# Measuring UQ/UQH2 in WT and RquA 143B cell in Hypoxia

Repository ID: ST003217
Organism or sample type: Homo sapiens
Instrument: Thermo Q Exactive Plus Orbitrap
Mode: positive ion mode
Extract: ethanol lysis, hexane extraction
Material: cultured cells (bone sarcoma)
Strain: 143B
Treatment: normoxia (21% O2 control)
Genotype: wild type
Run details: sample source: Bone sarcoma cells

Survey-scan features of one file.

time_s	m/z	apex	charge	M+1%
2	705.586	1.1e6	-	-
4	812.656	3.3e5	-	-
4	762.556	3.4e5	-	-
5	731.588	3.0e5	-	-
8	812.655	3.4e5	-	-
9	704.530	1.5e6	-	-
9	731.591	4.0e5	-	-
9	731.608	4.0e5	-	-
11	731.592	4.0e5	-	-
11	812.629	3.1e5	-	-
15	812.628	3.5e5	-	-
15	763.568	1.9e5	-	-
28	718.575	1.3e7	1	45
28	704.516	3.7e6	-	-
28	794.601	3.1e6	-	-
28	705.528	1.3e6	-	-
28	776.560	8.8e5	-	-
28	798.607	3.8e5	-	-
28	812.598	6.1e5	-	-
28	837.622	4.8e5	-	-
28	701.529	2.5e5	-	-
28	799.659	2.5e5	-	-
28	792.555	7.3e6	1	51
28	744.590	2.7e6	1	46
28	730.546	1.6e6	-	-
28	795.608	1.5e6	-	-
28	777.563	4.4e5	-	-
28	820.623	4.1e5	1	45
28	651.533	2.9e5	1	50
28	614.622	2.2e5	1	41
28	771.602	2.1e5	-	-
28	612.609	2.0e5	1	47
28	836.617	1.1e6	-	-
28	731.593	7.2e5	-	-
29	788.615	3.2e5	-	-
32	603.534	5.9e5	-	-
32	601.519	3.9e5	1	42
32	612.607	2.1e5	-	-
33	628.536	2.1e5	-	-
33	904.594	2.2e5	-	-
34	663.453	1.0e6	1	43
37	627.534	4.6e5	-	-
40	774.575	1.9e5	-	-
40	837.627	3.3e5	-	-
40	820.625	2.8e5	-	-
41	701.410	3.5e5	1	50
41	601.519	2.3e5	1	38
41	731.558	6.3e5	-	-
41	738.543	3.7e5	1	51
41	737.580	3.0e5	-	-
41	860.506	1.9e5	-	-
43	736.576	1.5e6	-	-
43	760.874	1.8e5	1	52
44	726.541	6.3e5	-	-
44	727.546	2.9e5	-	-
44	798.577	2.0e5	-	-
45	663.453	8.7e5	1	45
45	806.570	4.8e5	-	-
45	700.492	2.6e5	-	-
45	757.554	1.3e6	-	-
45	814.534	8.7e5	1	50
45	714.541	7.3e5	1	41
45	858.600	2.0e5	-	-
45	624.848	1.9e5	1	9
45	634.877	9.9e5	1	11
45	702.865	6.9e5	1	12
45	754.536	6.8e5	-	-
45	770.851	4.7e5	1	13
45	838.839	4.2e5	1	13
45	728.520	4.1e5	1	42
45	906.826	3.4e5	1	15
45	974.815	2.2e5	1	17
45	644.832	1.8e5	1	15
46	918.541	7.5e5	1	50
46	986.527	3.1e5	1	51
46	850.553	2.1e6	1	51
46	740.556	1.3e6	1	48
46	892.526	3.5e5	1	48
46	876.561	3.3e5	1	49
46	833.579	3.0e5	-	-
46	808.580	1.2e6	1	47
46	824.542	8.6e5	1	49
46	791.545	3.9e5	-	-
46	836.518	3.1e5	-	-
46	909.543	2.4e5	-	-
46	817.583	2.2e5	-	-
46	904.495	2.0e5	1	58
46	756.550	2.9e6	-	-
46	782.566	7.6e6	1	48
46	790.542	8.0e5	-	-
46	832.582	6.4e5	-	-
46	816.574	4.6e5	-	-
46	783.063	3.6e5	-	-
46	755.540	3.4e5	-	-
46	807.571	2.8e5	-	-
46	770.059	2.5e5	1	24
46	856.587	2.0e5	-	-
47	866.527	2.9e5	1	52
47	796.538	2.0e5	-	-
47	798.538	3.7e6	1	46
